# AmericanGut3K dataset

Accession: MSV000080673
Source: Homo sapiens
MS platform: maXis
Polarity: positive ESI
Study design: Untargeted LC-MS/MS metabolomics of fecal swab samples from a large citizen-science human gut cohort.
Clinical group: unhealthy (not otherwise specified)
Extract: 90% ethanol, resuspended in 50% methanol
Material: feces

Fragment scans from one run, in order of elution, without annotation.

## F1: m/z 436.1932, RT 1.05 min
mz:434.188 h:1000, mz:274.091 h:363, mz:377.206 h:325, mz:436.192 h:270, mz:144.063 h:245, mz:292.102 h:222, mz:189.122 h:205, mz:288.156 h:181, mz:125.018 h:171, mz:186.072 h:154, mz:184.071 h:146, mz:167.034 h:143, mz:433.697 h:135, mz:126.048 h:118

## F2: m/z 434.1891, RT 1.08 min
mz:434.186 h:1000, mz:274.093 h:384, mz:204.088 h:335, mz:396.172 h:220, mz:169.096 h:213, mz:292.103 h:173, mz:377.207 h:150, mz:189.121 h:132, mz:186.070 h:130, mz:392.166 h:130, mz:167.036 h:117, mz:288.154 h:103, mz:205.096 h:101, mz:183.112 h:99

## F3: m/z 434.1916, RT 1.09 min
mz:434.187 h:1000, mz:274.092 h:369, mz:204.087 h:264, mz:377.198 h:166, mz:186.076 h:142, mz:144.064 h:125, mz:396.176 h:107, mz:138.054 h:101, mz:270.141 h:101, mz:348.157 h:100, mz:378.215 h:92, mz:197.049 h:89, mz:343.152 h:88, mz:272.142 h:86

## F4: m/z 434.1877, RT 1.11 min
mz:434.187 h:1000, mz:274.089 h:404, mz:377.204 h:329, mz:292.100 h:181, mz:189.120 h:145, mz:167.032 h:131, mz:323.158 h:103, mz:179.030 h:95, mz:169.096 h:94, mz:204.084 h:94, mz:197.039 h:86, mz:184.063 h:83, mz:189.086 h:81, mz:227.104 h:81

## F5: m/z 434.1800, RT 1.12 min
mz:204.083 h:1000, mz:274.090 h:775, mz:189.125 h:716, mz:167.031 h:457, mz:171.077 h:427, mz:292.099 h:401, mz:197.042 h:303, mz:151.034 h:296, mz:377.206 h:296, mz:215.053 h:277, mz:270.144 h:266, mz:126.055 h:255, mz:186.080 h:255, mz:161.092 h:240

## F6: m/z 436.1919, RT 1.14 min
mz:274.092 h:1000, mz:434.189 h:660, mz:377.201 h:507, mz:189.120 h:337, mz:186.074 h:294, mz:167.033 h:292, mz:204.086 h:292, mz:292.101 h:267, mz:126.056 h:203, mz:121.029 h:202, mz:378.204 h:183, mz:197.044 h:170, mz:275.092 h:159, mz:270.143 h:157

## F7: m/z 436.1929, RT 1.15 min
mz:274.092 h:1000, mz:434.188 h:864, mz:377.202 h:565, mz:204.086 h:560, mz:292.100 h:374, mz:186.078 h:359, mz:197.046 h:317, mz:256.082 h:248, mz:167.033 h:227, mz:189.122 h:190, mz:121.029 h:185, mz:227.099 h:171, mz:171.073 h:168, mz:270.143 h:167

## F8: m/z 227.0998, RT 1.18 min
mz:227.102 h:1000, mz:209.090 h:388, mz:116.069 h:362, mz:181.096 h:208, mz:84.043 h:102, mz:85.977 h:37, mz:178.044 h:31, mz:186.958 h:29, mz:204.967 h:27, mz:125.072 h:25, mz:156.073 h:25, mz:192.096 h:25, mz:211.105 h:25, mz:134.026 h:23

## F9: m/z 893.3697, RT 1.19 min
mz:602.265 h:1000, mz:893.366 h:362, mz:603.262 h:260, mz:604.260 h:123, mz:511.203 h:107, mz:381.177 h:105, mz:602.208 h:105, mz:563.653 h:94, mz:509.107 h:91, mz:347.114 h:80, mz:270.141 h:78, mz:310.128 h:78, mz:324.120 h:78, mz:755.196 h:78

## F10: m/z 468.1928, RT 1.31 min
mz:242.100 h:1000, mz:249.084 h:202, mz:247.129 h:136, mz:404.031 h:113, mz:222.091 h:109, mz:220.116 h:106, mz:136.035 h:103, mz:167.095 h:99, mz:359.088 h:99, mz:415.102 h:99, mz:465.208 h:99, mz:220.159 h:89, mz:392.082 h:89, mz:466.235 h:89

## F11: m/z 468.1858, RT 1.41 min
mz:242.101 h:1000, mz:247.134 h:170, mz:166.059 h:107, mz:227.107 h:97, mz:196.110 h:92, mz:465.184 h:76, mz:243.097 h:64, mz:295.092 h:59, mz:443.141 h:59, mz:224.062 h:54, mz:234.957 h:54, mz:246.050 h:53, mz:348.994 h:53, mz:166.094 h:51

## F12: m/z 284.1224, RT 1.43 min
mz:116.069 h:1000, mz:284.119 h:420, mz:173.089 h:416, mz:141.067 h:200, mz:117.075 h:187, mz:113.072 h:98, mz:122.067 h:96, mz:127.083 h:96, mz:238.095 h:85, mz:149.123 h:83, mz:204.041 h:81, mz:175.094 h:72, mz:97.063 h:70, mz:142.064 h:62

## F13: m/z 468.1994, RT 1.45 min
mz:242.099 h:1000, mz:247.123 h:146, mz:243.102 h:112, mz:201.126 h:91, mz:430.222 h:81, mz:215.030 h:79, mz:451.067 h:74, mz:153.059 h:72, mz:184.094 h:72, mz:326.094 h:72, mz:90.056 h:69, mz:240.111 h:69, mz:326.151 h:69, mz:430.264 h:64

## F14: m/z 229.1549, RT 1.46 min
mz:229.158 h:1000, mz:210.092 h:978, mz:209.087 h:844, mz:116.071 h:589, mz:84.042 h:511, mz:163.945 h:378, mz:206.052 h:378, mz:181.952 h:356, mz:203.028 h:356, mz:117.071 h:278, mz:115.971 h:256, mz:135.946 h:256, mz:211.102 h:256, mz:170.965 h:233

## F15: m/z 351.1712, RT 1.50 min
mz:315.153 h:1000, mz:267.137 h:754, mz:268.143 h:269, mz:221.127 h:203, mz:297.143 h:144, mz:316.157 h:141, mz:86.094 h:133, mz:143.116 h:133, mz:301.065 h:131, mz:231.145 h:105, mz:152.077 h:103, mz:271.167 h:97, mz:126.052 h:82, mz:241.121 h:82

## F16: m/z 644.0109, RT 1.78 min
mz:644.010 h:1000, mz:228.063 h:119, mz:359.114 h:76, mz:453.940 h:76, mz:172.101 h:74, mz:286.132 h:74, mz:340.816 h:74, mz:459.939 h:74, mz:182.043 h:71, mz:225.046 h:63, mz:535.033 h:63, mz:393.075 h:61, mz:519.981 h:61, mz:611.214 h:58

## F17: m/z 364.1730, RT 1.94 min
mz:364.175 h:1000, mz:252.128 h:154, mz:169.028 h:130, mz:299.112 h:126, mz:273.066 h:114, mz:281.152 h:105, mz:171.138 h:102, mz:258.068 h:102, mz:127.048 h:99, mz:290.113 h:99, mz:312.157 h:99, mz:330.129 h:96, mz:351.105 h:96, mz:112.085 h:93

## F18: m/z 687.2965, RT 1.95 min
mz:687.297 h:1000, mz:416.177 h:575, mz:189.087 h:203, mz:246.111 h:166, mz:171.077 h:151, mz:685.333 h:148, mz:228.097 h:143, mz:143.082 h:96, mz:359.167 h:73, mz:244.124 h:71, mz:398.190 h:67, mz:417.173 h:63, mz:416.398 h:60, mz:314.082 h:58

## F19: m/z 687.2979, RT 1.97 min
mz:416.178 h:1000, mz:687.296 h:952, mz:685.324 h:373, mz:417.187 h:248, mz:189.086 h:246, mz:246.109 h:172, mz:171.074 h:167, mz:126.093 h:97, mz:273.128 h:85, mz:247.109 h:84, mz:143.080 h:82, mz:228.095 h:78, mz:229.098 h:75, mz:262.724 h:73

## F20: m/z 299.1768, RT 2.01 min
mz:199.107 h:1000, mz:183.112 h:195, mz:181.133 h:121, mz:153.102 h:107, mz:116.070 h:89, mz:155.116 h:87, mz:200.110 h:87, mz:210.129 h:64, mz:134.093 h:63, mz:209.132 h:52, mz:98.095 h:42, mz:84.081 h:38, mz:82.064 h:35, mz:138.061 h:31

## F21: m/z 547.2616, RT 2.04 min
mz:229.119 h:1000, mz:493.231 h:746, mz:529.241 h:557, mz:463.225 h:489, mz:547.265 h:422, mz:216.120 h:379, mz:247.108 h:339, mz:301.133 h:260, mz:255.132 h:248, mz:230.120 h:214, mz:283.130 h:190, mz:286.144 h:190, mz:530.262 h:190, mz:364.153 h:177

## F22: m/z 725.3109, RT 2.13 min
mz:723.329 h:1000, mz:725.314 h:913, mz:553.259 h:587, mz:286.139 h:461, mz:171.073 h:261, mz:554.263 h:221, mz:189.086 h:212, mz:456.205 h:211, mz:438.196 h:104, mz:268.128 h:102, mz:287.141 h:91, mz:211.108 h:78, mz:155.081 h:74, mz:292.096 h:66

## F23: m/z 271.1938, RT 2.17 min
mz:211.143 h:1000, mz:271.194 h:334, mz:183.148 h:313, mz:212.145 h:152, mz:166.122 h:78, mz:141.105 h:64, mz:253.171 h:56, mz:98.059 h:47, mz:184.149 h:40, mz:138.127 h:32, mz:211.107 h:30, mz:185.101 h:27, mz:225.165 h:24, mz:182.163 h:24

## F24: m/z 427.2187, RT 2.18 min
mz:427.218 h:1000, mz:310.141 h:206, mz:246.124 h:147, mz:208.108 h:114, mz:425.209 h:112, mz:266.113 h:94, mz:153.100 h:90, mz:132.064 h:83, mz:425.175 h:77, mz:264.134 h:65, mz:186.087 h:60, mz:135.089 h:60, mz:425.132 h:57, mz:296.113 h:55

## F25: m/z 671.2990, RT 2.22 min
mz:671.299 h:1000, mz:400.182 h:871, mz:173.092 h:375, mz:228.098 h:213, mz:401.185 h:209, mz:230.113 h:194, mz:417.200 h:103, mz:244.129 h:101, mz:174.093 h:93, mz:286.139 h:86, mz:171.077 h:78, mz:499.220 h:75, mz:402.195 h:59, mz:425.233 h:59

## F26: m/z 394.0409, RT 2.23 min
mz:155.038 h:1000, mz:394.041 h:895, mz:189.026 h:220, mz:392.195 h:119, mz:113.013 h:115, mz:230.139 h:100, mz:138.012 h:93, mz:357.199 h:84, mz:392.139 h:82, mz:116.070 h:80, mz:213.132 h:80, mz:156.043 h:79, mz:189.086 h:78, mz:353.150 h:67

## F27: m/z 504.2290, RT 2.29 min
mz:260.088 h:1000, mz:373.171 h:923, mz:345.178 h:684, mz:203.067 h:653, mz:504.229 h:650, mz:132.064 h:586, mz:175.071 h:380, mz:189.086 h:350, mz:157.060 h:291, mz:502.241 h:278, mz:143.119 h:239, mz:346.181 h:219, mz:327.166 h:211, mz:501.223 h:208

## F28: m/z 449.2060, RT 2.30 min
mz:449.207 h:1000, mz:147.112 h:261, mz:132.067 h:205, mz:272.157 h:107, mz:447.227 h:106, mz:189.087 h:88, mz:251.102 h:70, mz:183.077 h:63, mz:405.177 h:63, mz:430.211 h:63, mz:127.082 h:62, mz:364.180 h:62, mz:261.120 h:61, mz:84.082 h:60

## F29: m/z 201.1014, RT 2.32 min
mz:201.101 h:1000, mz:173.071 h:111, mz:145.133 h:45, mz:128.111 h:38, mz:142.123 h:38, mz:177.987 h:26, mz:119.047 h:24, mz:159.150 h:20, mz:134.068 h:16, mz:114.972 h:15, mz:116.048 h:15, mz:198.122 h:15, mz:182.052 h:14, mz:184.071 h:14

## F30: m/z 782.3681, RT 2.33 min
mz:782.371 h:1000, mz:286.138 h:385, mz:189.088 h:157, mz:596.302 h:122, mz:497.237 h:120, mz:412.217 h:118, mz:155.080 h:114, mz:440.215 h:105, mz:539.288 h:93, mz:343.160 h:83, mz:287.142 h:77, mz:173.092 h:77, mz:469.247 h:75, mz:127.087 h:74

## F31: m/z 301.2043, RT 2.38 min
mz:283.174 h:1000, mz:89.059 h:224, mz:133.085 h:222, mz:284.177 h:124, mz:177.112 h:112, mz:187.107 h:41, mz:195.122 h:30, mz:239.148 h:23

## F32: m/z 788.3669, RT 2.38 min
mz:456.208 h:1000, mz:788.369 h:726, mz:286.139 h:610, mz:189.087 h:299, mz:457.206 h:137, mz:171.075 h:123, mz:287.140 h:120, mz:704.332 h:115, mz:770.358 h:91, mz:221.128 h:89, mz:268.127 h:82, mz:155.083 h:74, mz:269.148 h:69, mz:734.329 h:62

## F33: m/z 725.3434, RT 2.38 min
mz:725.348 h:1000, mz:229.117 h:312, mz:497.234 h:140, mz:127.087 h:109, mz:440.214 h:102, mz:244.095 h:94, mz:286.139 h:85, mz:155.081 h:71, mz:539.282 h:62, mz:187.068 h:54, mz:116.070 h:52, mz:132.067 h:52, mz:169.131 h:47, mz:469.241 h:46

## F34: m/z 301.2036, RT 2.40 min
mz:283.174 h:1000, mz:89.059 h:343, mz:133.085 h:315, mz:177.111 h:150, mz:284.179 h:133, mz:187.107 h:48, mz:195.122 h:26, mz:239.147 h:25, mz:285.177 h:24, mz:90.062 h:21

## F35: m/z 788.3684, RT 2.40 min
mz:788.366 h:1000, mz:456.208 h:848, mz:286.138 h:596, mz:770.359 h:228, mz:189.088 h:208, mz:457.207 h:164, mz:251.138 h:156, mz:287.143 h:144, mz:171.074 h:137, mz:279.132 h:97, mz:221.130 h:92, mz:734.325 h:83, mz:343.159 h:75, mz:771.359 h:68

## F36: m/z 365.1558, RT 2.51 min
mz:363.162 h:1000, mz:365.156 h:767, mz:305.156 h:115, mz:205.100 h:62, mz:126.051 h:39, mz:188.071 h:36, mz:133.085 h:29, mz:305.123 h:24, mz:299.147 h:23, mz:86.059 h:22, mz:174.108 h:22, mz:282.074 h:21

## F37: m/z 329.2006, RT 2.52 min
mz:89.059 h:1000, mz:133.085 h:938, mz:327.201 h:886, mz:177.112 h:406, mz:239.149 h:87, mz:283.172 h:83, mz:90.062 h:69, mz:178.116 h:56, mz:134.089 h:52, mz:221.137 h:49, mz:87.044 h:25, mz:195.120 h:21, mz:151.099 h:20

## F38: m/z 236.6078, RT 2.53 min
mz:154.072 h:1000, mz:167.080 h:791, mz:107.060 h:652, mz:149.070 h:394, mz:144.067 h:279, mz:145.059 h:204, mz:189.066 h:198, mz:135.078 h:197, mz:172.062 h:182, mz:131.060 h:157, mz:148.086 h:143, mz:168.083 h:89, mz:118.052 h:86, mz:189.088 h:83

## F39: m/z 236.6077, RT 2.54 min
mz:167.080 h:1000, mz:154.071 h:941, mz:107.059 h:690, mz:149.070 h:501, mz:172.062 h:338, mz:144.067 h:334, mz:135.078 h:253, mz:189.065 h:220, mz:145.059 h:191, mz:148.086 h:168, mz:131.060 h:162, mz:189.088 h:105, mz:168.084 h:97, mz:118.052 h:69

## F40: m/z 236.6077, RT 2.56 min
mz:154.071 h:1000, mz:167.080 h:919, mz:107.059 h:643, mz:149.070 h:478, mz:144.067 h:299, mz:172.062 h:247, mz:135.078 h:224, mz:189.065 h:222, mz:148.086 h:176, mz:131.059 h:174, mz:145.058 h:151, mz:168.084 h:98, mz:118.052 h:85, mz:189.088 h:64

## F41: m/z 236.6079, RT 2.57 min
mz:154.071 h:1000, mz:167.081 h:823, mz:107.060 h:699, mz:144.067 h:428, mz:172.062 h:403, mz:149.070 h:374, mz:135.079 h:312, mz:145.058 h:291, mz:131.059 h:244, mz:189.065 h:238, mz:148.086 h:238, mz:159.079 h:113, mz:118.052 h:106, mz:132.064 h:74

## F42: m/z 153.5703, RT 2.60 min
mz:144.068 h:1000, mz:135.079 h:710, mz:118.051 h:408, mz:145.058 h:403, mz:139.070 h:297, mz:131.058 h:295, mz:143.060 h:285, mz:120.067 h:213, mz:132.066 h:205, mz:148.087 h:171, mz:152.061 h:121, mz:104.047 h:104, mz:130.047 h:94, mz:140.073 h:86

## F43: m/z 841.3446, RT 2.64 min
mz:472.209 h:1000, mz:289.106 h:367, mz:473.207 h:330, mz:306.134 h:186, mz:307.119 h:114, mz:325.129 h:102, mz:290.110 h:78, mz:474.205 h:71, mz:324.143 h:61, mz:172.063 h:57, mz:337.128 h:43, mz:370.141 h:37, mz:189.065 h:31, mz:308.123 h:28

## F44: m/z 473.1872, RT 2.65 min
mz:289.108 h:1000, mz:325.128 h:605, mz:307.118 h:526, mz:172.063 h:368, mz:306.134 h:278, mz:144.067 h:211, mz:188.080 h:188, mz:290.111 h:179, mz:149.071 h:160, mz:324.145 h:151, mz:337.130 h:144, mz:189.065 h:137, mz:326.132 h:137, mz:264.101 h:123

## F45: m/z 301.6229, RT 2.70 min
mz:289.106 h:1000, mz:167.078 h:532, mz:107.058 h:523, mz:144.098 h:506, mz:149.070 h:479, mz:210.077 h:385, mz:116.071 h:282, mz:150.076 h:238, mz:257.187 h:221, mz:172.062 h:203, mz:219.089 h:203, mz:144.066 h:200, mz:186.078 h:179, mz:189.062 h:177

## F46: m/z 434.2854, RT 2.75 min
mz:415.253 h:1000, mz:133.085 h:368, mz:432.280 h:335, mz:89.059 h:271, mz:416.256 h:221, mz:177.111 h:220, mz:221.137 h:60, mz:417.260 h:54, mz:265.163 h:42, mz:371.229 h:33, mz:327.201 h:32, mz:134.088 h:22

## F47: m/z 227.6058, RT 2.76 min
mz:205.089 h:1000, mz:183.076 h:750, mz:207.053 h:664, mz:161.064 h:448, mz:189.043 h:433, mz:163.026 h:362, mz:145.016 h:219, mz:181.036 h:170, mz:139.047 h:132, mz:209.098 h:107, mz:198.079 h:75, mz:187.026 h:70, mz:166.044 h:68, mz:140.057 h:61

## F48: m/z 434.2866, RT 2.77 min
mz:415.253 h:1000, mz:133.085 h:397, mz:89.059 h:358, mz:432.279 h:315, mz:416.257 h:218, mz:177.111 h:207, mz:221.137 h:70, mz:417.259 h:54, mz:371.229 h:36, mz:327.201 h:29, mz:309.190 h:24, mz:265.164 h:23, mz:90.062 h:21

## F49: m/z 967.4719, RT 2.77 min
mz:967.478 h:1000, mz:682.340 h:496, mz:381.211 h:227, mz:245.111 h:212, mz:353.219 h:183, mz:171.074 h:158, mz:183.145 h:158, mz:438.237 h:140, mz:666.347 h:140, mz:683.341 h:131, mz:723.370 h:117, mz:302.130 h:87, mz:268.128 h:86, mz:410.239 h:73

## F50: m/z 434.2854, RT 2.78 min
mz:415.253 h:1000, mz:432.280 h:337, mz:133.085 h:320, mz:89.059 h:280, mz:416.256 h:253, mz:177.111 h:202, mz:221.137 h:65, mz:417.259 h:57, mz:371.226 h:40, mz:327.202 h:29, mz:265.164 h:26, mz:434.284 h:25, mz:134.089 h:25

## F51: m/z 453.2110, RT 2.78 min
mz:451.214 h:1000, mz:453.211 h:205, mz:393.209 h:88

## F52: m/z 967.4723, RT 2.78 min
mz:967.473 h:1000, mz:682.341 h:557, mz:353.215 h:243, mz:171.076 h:223, mz:245.112 h:207, mz:268.129 h:184, mz:683.341 h:168, mz:183.148 h:144, mz:410.232 h:144, mz:723.370 h:112, mz:381.213 h:111, mz:666.351 h:105, mz:438.233 h:101, mz:456.212 h:78

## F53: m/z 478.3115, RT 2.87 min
mz:459.279 h:1000, mz:476.306 h:534, mz:133.085 h:512, mz:89.059 h:507, mz:177.111 h:227, mz:460.284 h:219, mz:221.137 h:78, mz:461.285 h:51, mz:134.088 h:44, mz:478.313 h:41, mz:265.164 h:39, mz:371.229 h:35, mz:415.251 h:34, mz:309.189 h:30

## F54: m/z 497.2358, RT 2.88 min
mz:497.236 h:1000, mz:495.243 h:139, mz:89.059 h:45, mz:133.085 h:27, mz:437.233 h:27, mz:195.124 h:21, mz:177.107 h:20, mz:249.115 h:17, mz:455.240 h:17, mz:286.135 h:16, mz:411.218 h:15, mz:495.127 h:15, mz:261.131 h:14, mz:133.060 h:13

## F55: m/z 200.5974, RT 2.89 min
mz:135.078 h:1000, mz:144.069 h:985, mz:172.064 h:905, mz:145.059 h:607, mz:78.033 h:575, mz:148.087 h:575, mz:154.069 h:441, mz:139.069 h:417, mz:159.080 h:354, mz:187.101 h:299, mz:126.089 h:220, mz:160.058 h:220, mz:132.102 h:197, mz:149.065 h:197

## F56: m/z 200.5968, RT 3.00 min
mz:192.093 h:1000, mz:154.071 h:935, mz:148.087 h:803, mz:78.033 h:795, mz:144.067 h:652, mz:172.062 h:644, mz:145.058 h:576, mz:95.059 h:524, mz:96.043 h:490, mz:159.078 h:490, mz:135.078 h:373, mz:131.058 h:348, mz:170.071 h:325, mz:132.061 h:268

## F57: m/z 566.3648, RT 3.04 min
mz:564.359 h:1000, mz:547.332 h:632, mz:89.059 h:307, mz:133.085 h:298, mz:548.335 h:170, mz:177.111 h:156, mz:566.364 h:55, mz:549.338 h:42, mz:221.137 h:41, mz:87.043 h:26, mz:265.163 h:21, mz:134.089 h:21, mz:309.193 h:21

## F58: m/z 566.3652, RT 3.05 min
mz:564.360 h:1000, mz:547.333 h:623, mz:133.085 h:223, mz:89.059 h:213, mz:548.336 h:163, mz:177.111 h:132, mz:566.362 h:59, mz:221.137 h:44, mz:549.338 h:42, mz:265.164 h:31, mz:309.190 h:23

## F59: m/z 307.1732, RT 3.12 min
mz:164.070 h:1000, mz:89.058 h:746, mz:144.075 h:578, mz:138.092 h:526, mz:182.079 h:434, mz:307.170 h:426, mz:136.074 h:310, mz:198.030 h:310, mz:166.089 h:270, mz:133.086 h:249, mz:289.113 h:168, mz:165.078 h:138, mz:188.098 h:138, mz:177.110 h:128

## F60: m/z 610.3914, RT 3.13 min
mz:608.385 h:1000, mz:591.357 h:440, mz:133.085 h:232, mz:89.059 h:159, mz:592.362 h:129, mz:177.111 h:99, mz:610.389 h:67, mz:221.138 h:32, mz:593.365 h:27

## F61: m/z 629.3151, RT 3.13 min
mz:627.321 h:1000, mz:629.314 h:459, mz:569.316 h:136, mz:302.134 h:46, mz:245.111 h:38, mz:570.311 h:37, mz:89.060 h:31, mz:571.273 h:26, mz:213.119 h:25, mz:133.086 h:20, mz:572.278 h:20

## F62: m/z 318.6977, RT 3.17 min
mz:89.059 h:1000, mz:133.085 h:891, mz:177.112 h:420, mz:124.080 h:296, mz:155.098 h:282, mz:102.066 h:263, mz:80.054 h:233, mz:146.092 h:107, mz:134.089 h:97, mz:221.139 h:76, mz:199.123 h:75, mz:90.062 h:64, mz:151.095 h:62, mz:111.072 h:56

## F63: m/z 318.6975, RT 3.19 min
mz:89.059 h:1000, mz:133.085 h:933, mz:177.111 h:364, mz:155.099 h:276, mz:102.066 h:275, mz:124.080 h:220, mz:146.093 h:158, mz:80.054 h:144, mz:199.127 h:109, mz:221.137 h:62, mz:196.097 h:61, mz:90.063 h:57, mz:134.089 h:46, mz:301.155 h:38

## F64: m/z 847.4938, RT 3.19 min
mz:847.494 h:1000, mz:689.398 h:898, mz:452.322 h:281, mz:690.399 h:230, mz:434.310 h:128, mz:453.326 h:128, mz:238.082 h:91, mz:591.424 h:79, mz:292.209 h:67, mz:204.157 h:62, mz:116.105 h:51, mz:274.201 h:42, mz:609.423 h:42, mz:592.418 h:41

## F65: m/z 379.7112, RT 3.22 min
mz:89.059 h:1000, mz:371.196 h:573, mz:133.084 h:527, mz:252.128 h:434, mz:230.113 h:281, mz:274.140 h:264, mz:347.165 h:202, mz:177.110 h:196, mz:261.131 h:191, mz:208.097 h:170, mz:129.052 h:164, mz:186.087 h:154, mz:371.705 h:148, mz:343.131 h:141

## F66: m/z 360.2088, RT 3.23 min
mz:89.059 h:1000, mz:133.085 h:728, mz:166.090 h:378, mz:188.103 h:361, mz:144.077 h:356, mz:177.113 h:306, mz:351.202 h:185, mz:337.172 h:181, mz:210.117 h:170, mz:232.126 h:111, mz:87.042 h:106, mz:219.122 h:98, mz:207.051 h:91, mz:221.137 h:87

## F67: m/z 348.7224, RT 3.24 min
mz:133.085 h:1000, mz:89.059 h:722, mz:177.111 h:434, mz:155.099 h:182, mz:221.137 h:181, mz:199.124 h:145, mz:188.103 h:143, mz:80.053 h:128, mz:102.067 h:126, mz:144.076 h:118, mz:124.079 h:110, mz:166.089 h:99, mz:134.088 h:88, mz:340.716 h:83

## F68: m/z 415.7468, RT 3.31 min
mz:336.198 h:1000, mz:336.700 h:378, mz:127.074 h:203, mz:83.048 h:181, mz:296.215 h:112, mz:115.074 h:75, mz:98.095 h:74, mz:337.200 h:73, mz:238.082 h:61, mz:296.716 h:51, mz:89.059 h:24, mz:116.106 h:24, mz:158.117 h:23, mz:287.210 h:23

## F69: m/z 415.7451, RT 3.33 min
mz:336.197 h:1000, mz:336.699 h:383, mz:83.048 h:204, mz:127.075 h:182, mz:296.213 h:143, mz:98.096 h:80, mz:115.075 h:78, mz:337.201 h:73, mz:238.083 h:65, mz:296.716 h:55, mz:287.208 h:45, mz:158.116 h:30, mz:300.216 h:28, mz:116.106 h:26

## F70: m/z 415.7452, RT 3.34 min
mz:336.197 h:1000, mz:336.699 h:363, mz:83.048 h:200, mz:127.074 h:188, mz:296.214 h:137, mz:337.200 h:78, mz:98.095 h:75, mz:238.083 h:68, mz:115.074 h:60, mz:296.716 h:52, mz:287.209 h:45, mz:158.117 h:40, mz:300.217 h:31, mz:116.106 h:26

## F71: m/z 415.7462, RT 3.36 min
mz:336.198 h:1000, mz:336.700 h:370, mz:83.048 h:213, mz:127.074 h:187, mz:296.214 h:139, mz:98.096 h:80, mz:337.200 h:74, mz:238.083 h:73, mz:115.074 h:67, mz:296.715 h:53, mz:287.209 h:47, mz:158.116 h:39, mz:300.216 h:31, mz:116.106 h:29

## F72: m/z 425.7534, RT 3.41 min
mz:89.060 h:1000, mz:133.086 h:772, mz:417.242 h:415, mz:166.090 h:360, mz:188.102 h:308, mz:232.130 h:288, mz:177.112 h:285, mz:221.140 h:252, mz:144.077 h:216, mz:417.744 h:188, mz:210.117 h:164, mz:406.248 h:159, mz:254.142 h:133, mz:243.152 h:115

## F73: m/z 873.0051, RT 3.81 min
mz:873.007 h:1000, mz:133.084 h:971, mz:89.059 h:749, mz:870.536 h:600, mz:871.035 h:497, mz:177.111 h:474, mz:862.013 h:315, mz:864.996 h:250, mz:864.499 h:229, mz:613.339 h:226, mz:481.264 h:222, mz:437.240 h:208, mz:525.290 h:182, mz:862.515 h:164

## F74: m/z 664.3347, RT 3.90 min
mz:664.335 h:1000, mz:416.182 h:239, mz:133.085 h:202, mz:89.059 h:175, mz:417.186 h:166, mz:177.113 h:111, mz:372.194 h:101, mz:343.166 h:93, mz:370.178 h:66, mz:655.703 h:65, mz:166.090 h:63, mz:131.069 h:61, mz:205.097 h:59, mz:657.372 h:57

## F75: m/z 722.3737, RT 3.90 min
mz:720.362 h:1000, mz:722.375 h:814, mz:343.165 h:643, mz:472.207 h:246, mz:344.171 h:232, mz:473.214 h:150, mz:429.224 h:132, mz:591.320 h:126, mz:133.086 h:117, mz:678.383 h:95, mz:676.370 h:94, mz:428.218 h:84, mz:468.248 h:83, mz:89.058 h:82

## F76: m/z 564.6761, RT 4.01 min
mz:89.059 h:1000, mz:133.086 h:883, mz:177.112 h:683, mz:221.138 h:461, mz:199.125 h:389, mz:155.098 h:322, mz:243.149 h:203, mz:102.068 h:201, mz:124.081 h:184, mz:80.055 h:154, mz:548.363 h:154, mz:265.160 h:149, mz:166.086 h:115, mz:232.126 h:113

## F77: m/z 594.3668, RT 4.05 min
mz:133.085 h:1000, mz:456.217 h:636, mz:89.059 h:521, mz:177.111 h:518, mz:591.250 h:473, mz:592.251 h:292, mz:266.097 h:284, mz:221.137 h:215, mz:155.100 h:185, mz:343.166 h:172, mz:591.325 h:169, mz:457.219 h:157, mz:210.118 h:132, mz:243.152 h:125

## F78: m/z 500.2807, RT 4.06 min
mz:500.279 h:1000, mz:380.331 h:540, mz:381.334 h:225, mz:114.053 h:135, mz:456.318 h:61, mz:115.058 h:27, mz:96.047 h:26, mz:133.088 h:26, mz:465.303 h:24, mz:160.928 h:21, mz:379.201 h:21, mz:382.339 h:20, mz:180.096 h:18, mz:498.251 h:18

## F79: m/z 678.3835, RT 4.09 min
mz:678.387 h:1000, mz:481.274 h:124, mz:676.380 h:118, mz:675.322 h:101, mz:428.215 h:90, mz:429.228 h:80, mz:554.315 h:65, mz:482.277 h:60, mz:325.155 h:55, mz:343.163 h:54, mz:89.058 h:53, mz:192.102 h:50, mz:550.255 h:46, mz:219.151 h:45

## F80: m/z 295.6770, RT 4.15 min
mz:287.164 h:1000, mz:295.677 h:607, mz:278.155 h:124, mz:288.164 h:101, mz:216.097 h:96, mz:160.989 h:66, mz:260.139 h:65, mz:238.108 h:62, mz:179.000 h:59, mz:251.135 h:57, mz:239.106 h:44, mz:242.135 h:37, mz:196.081 h:36, mz:189.074 h:35

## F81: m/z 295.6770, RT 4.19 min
mz:287.165 h:1000, mz:295.676 h:558, mz:288.165 h:100, mz:137.060 h:86, mz:209.091 h:75, mz:172.081 h:59, mz:278.158 h:57, mz:251.129 h:46, mz:289.154 h:45, mz:260.140 h:44, mz:238.110 h:44, mz:216.098 h:33, mz:281.109 h:32, mz:237.090 h:31

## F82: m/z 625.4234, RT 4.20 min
mz:622.029 h:1000, mz:623.031 h:308, mz:209.116 h:144, mz:625.427 h:125, mz:606.409 h:94, mz:508.327 h:77, mz:540.007 h:69, mz:477.992 h:49, mz:500.338 h:43, mz:558.015 h:43, mz:413.976 h:40, mz:247.931 h:39, mz:419.281 h:39, mz:274.931 h:38

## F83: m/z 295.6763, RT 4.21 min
mz:287.164 h:1000, mz:295.677 h:448, mz:288.167 h:89, mz:278.158 h:68, mz:238.110 h:62, mz:202.079 h:55, mz:178.999 h:52, mz:287.122 h:45, mz:160.991 h:44, mz:159.069 h:42, mz:115.059 h:39, mz:227.071 h:39, mz:243.122 h:38, mz:260.139 h:37

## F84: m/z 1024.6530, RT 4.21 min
mz:552.401 h:1000, mz:553.403 h:355, mz:436.306 h:209, mz:418.296 h:172, mz:534.393 h:143, mz:209.117 h:102, mz:554.409 h:83, mz:437.311 h:70, mz:535.391 h:36, mz:117.102 h:31, mz:222.186 h:30, mz:346.232 h:26, mz:401.267 h:25, mz:419.296 h:24

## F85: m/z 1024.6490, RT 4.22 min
mz:552.402 h:1000, mz:553.403 h:320, mz:436.304 h:179, mz:534.389 h:111, mz:209.117 h:98, mz:418.295 h:96, mz:554.402 h:71, mz:437.311 h:65, mz:535.393 h:46, mz:419.291 h:30, mz:346.236 h:27, mz:222.183 h:23, mz:117.101 h:21, mz:517.364 h:20

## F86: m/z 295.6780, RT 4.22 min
mz:287.163 h:1000, mz:295.677 h:374, mz:216.094 h:80, mz:288.166 h:64, mz:160.990 h:63, mz:211.106 h:51, mz:209.091 h:50, mz:229.108 h:49, mz:202.085 h:48, mz:251.139 h:47, mz:255.110 h:47, mz:238.104 h:46, mz:287.125 h:45, mz:161.997 h:44

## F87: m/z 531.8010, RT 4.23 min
mz:344.661 h:1000, mz:295.676 h:906, mz:287.163 h:719, mz:296.179 h:424, mz:345.163 h:373, mz:133.086 h:137, mz:278.157 h:95, mz:209.115 h:80, mz:531.796 h:80, mz:177.114 h:77, mz:355.260 h:74, mz:472.807 h:68, mz:414.301 h:67, mz:474.254 h:67

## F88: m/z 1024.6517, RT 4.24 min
mz:552.401 h:1000, mz:553.404 h:343, mz:436.304 h:174, mz:534.388 h:111, mz:418.293 h:66, mz:554.406 h:61, mz:535.388 h:58, mz:209.117 h:52, mz:419.293 h:42, mz:401.277 h:35, mz:437.310 h:29, mz:222.183 h:21, mz:317.208 h:20

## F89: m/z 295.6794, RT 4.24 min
mz:287.166 h:1000, mz:295.676 h:521, mz:238.107 h:164, mz:251.136 h:99, mz:216.099 h:86, mz:278.159 h:86, mz:209.090 h:70, mz:289.155 h:64, mz:288.168 h:63, mz:209.057 h:54, mz:260.140 h:52, mz:159.076 h:51, mz:160.990 h:47, mz:270.084 h:47

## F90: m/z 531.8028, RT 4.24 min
mz:344.662 h:1000, mz:287.165 h:843, mz:295.675 h:737, mz:345.165 h:427, mz:296.178 h:387, mz:296.679 h:153, mz:345.659 h:143, mz:357.272 h:125, mz:418.294 h:124, mz:209.116 h:121, mz:278.164 h:116, mz:288.171 h:106, mz:337.250 h:88, mz:358.288 h:83

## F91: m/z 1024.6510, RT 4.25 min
mz:552.401 h:1000, mz:553.403 h:307, mz:436.304 h:145, mz:534.391 h:122, mz:418.294 h:85, mz:209.116 h:82, mz:437.308 h:55, mz:535.390 h:47, mz:554.409 h:40, mz:419.294 h:29, mz:500.336 h:28
